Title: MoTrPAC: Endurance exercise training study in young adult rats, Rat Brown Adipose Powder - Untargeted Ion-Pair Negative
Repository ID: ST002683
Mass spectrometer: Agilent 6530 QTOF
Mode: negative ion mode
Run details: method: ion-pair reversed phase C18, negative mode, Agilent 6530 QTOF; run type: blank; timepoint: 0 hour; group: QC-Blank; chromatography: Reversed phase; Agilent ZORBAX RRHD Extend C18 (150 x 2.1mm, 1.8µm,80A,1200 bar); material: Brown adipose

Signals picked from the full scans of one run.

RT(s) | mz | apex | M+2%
156 | 556.870 | 2.5e3 | -
156 | 710.877 | 2.5e3 | -
156 | 654.844 | 2.3e3 | -
156 | 896.935 | 2.2e3 | -
156 | 656.836 | 2.1e3 | -
156 | 678.952 | 2.1e3 | -
156 | 646.991 | 1.8e3 | -
156 | 669.938 | 1.7e3 | -
156 | 458.928 | 1.6e3 | -
156 | 790.944 | 1.5e3 | -
156 | 480.879 | 1.5e3 | -
157 | 612.911 | 2.3e3 | -
157 | 212.917 | 2.3e3 | -
157 | 546.867 | 1.9e3 | -
157 | 425.925 | 1.6e3 | -
157 | 561.963 | 1.6e3 | -
157 | 822.943 | 1.5e3 | -
157 | 721.979 | 1.5e3 | -
158 | 472.865 | 3.7e3 | -
158 | 611.922 | 3.6e3 | -
158 | 572.840 | 3.1e3 | -
158 | 531.918 | 2.7e3 | -
158 | 730.838 | 2.2e3 | -
158 | 612.905 | 2.1e3 | -
158 | 657.950 | 2.1e3 | -
158 | 513.946 | 1.9e3 | -
158 | 542.913 | 1.8e3 | -
158 | 535.917 | 1.7e3 | -
158 | 438.964 | 1.6e3 | -
158 | 617.915 | 1.5e3 | -
159 | 454.899 | 2.7e3 | -
159 | 238.970 | 2.6e3 | -
159 | 675.953 | 2.4e3 | -
159 | 650.834 | 2.3e3 | -
159 | 714.883 | 2.0e3 | -
159 | 769.913 | 1.8e3 | -
159 | 820.951 | 1.5e3 | -
160 | 460.909 | 2.5e3 | -
160 | 694.898 | 1.9e3 | -
160 | 792.881 | 1.9e3 | -
160 | 740.936 | 1.8e3 | -
160 | 659.937 | 1.8e3 | -
160 | 615.924 | 1.6e3 | -
160 | 502.892 | 1.5e3 | -
161 | 574.835 | 2.5e3 | -
161 | 353.962 | 2.4e3 | -
161 | 838.950 | 2.0e3 | -
161 | 432.950 | 2.0e3 | -
161 | 711.891 | 2.0e3 | -
161 | 620.924 | 2.0e3 | -
161 | 553.970 | 1.9e3 | -
161 | 274.919 | 1.8e3 | -
161 | 690.915 | 1.8e3 | -
161 | 713.868 | 1.7e3 | -
161 | 555.873 | 1.6e3 | -
161 | 560.883 | 1.6e3 | -
162 | 716.889 | 2.0e3 | -
162 | 496.925 | 1.9e3 | -
162 | 726.852 | 1.8e3 | -
162 | 413.983 | 1.6e3 | -
163 | 514.952 | 2.5e3 | -
163 | 454.907 | 2.3e3 | -
163 | 548.865 | 2.0e3 | -
163 | 665.857 | 1.8e3 | -
163 | 629.877 | 1.8e3 | -
163 | 718.891 | 1.7e3 | -
163 | 396.963 | 1.6e3 | -
164 | 512.935 | 2.9e3 | -
164 | 525.902 | 2.2e3 | -
164 | 470.882 | 2.1e3 | -
164 | 712.873 | 1.9e3 | -
164 | 442.972 | 1.8e3 | -
164 | 754.845 | 1.5e3 | -
165 | 792.900 | 1.8e3 | -
166 | 700.922 | 2.4e3 | -
166 | 402.971 | 2.1e3 | -
166 | 693.919 | 2.0e3 | -
166 | 199.851 | 1.8e3 | -
166 | 654.850 | 1.8e3 | -
166 | 496.876 | 1.7e3 | -
167 | 628.875 | 2.3e3 | -
167 | 599.963 | 1.9e3 | -
167 | 736.895 | 1.7e3 | -
167 | 574.846 | 1.6e3 | -
168 | 674.943 | 3.0e3 | -
168 | 580.931 | 2.1e3 | -
168 | 730.838 | 1.6e3 | -
168 | 347.011 | 1.6e3 | -
168 | 583.855 | 1.6e3 | -
169 | 816.923 | 1.7e3 | -
169 | 682.952 | 1.7e3 | -
169 | 499.985 | 1.6e3 | -
171 | 776.912 | 1.7e3 | -
172 | 720.966 | 2.2e3 | -
172 | 458.927 | 1.8e3 | -
172 | 214.899 | 1.8e3 | -
173 | 622.976 | 2.0e3 | -
173 | 738.937 | 2.0e3 | -
174 | 600.953 | 2.6e3 | -
174 | 540.977 | 1.9e3 | -
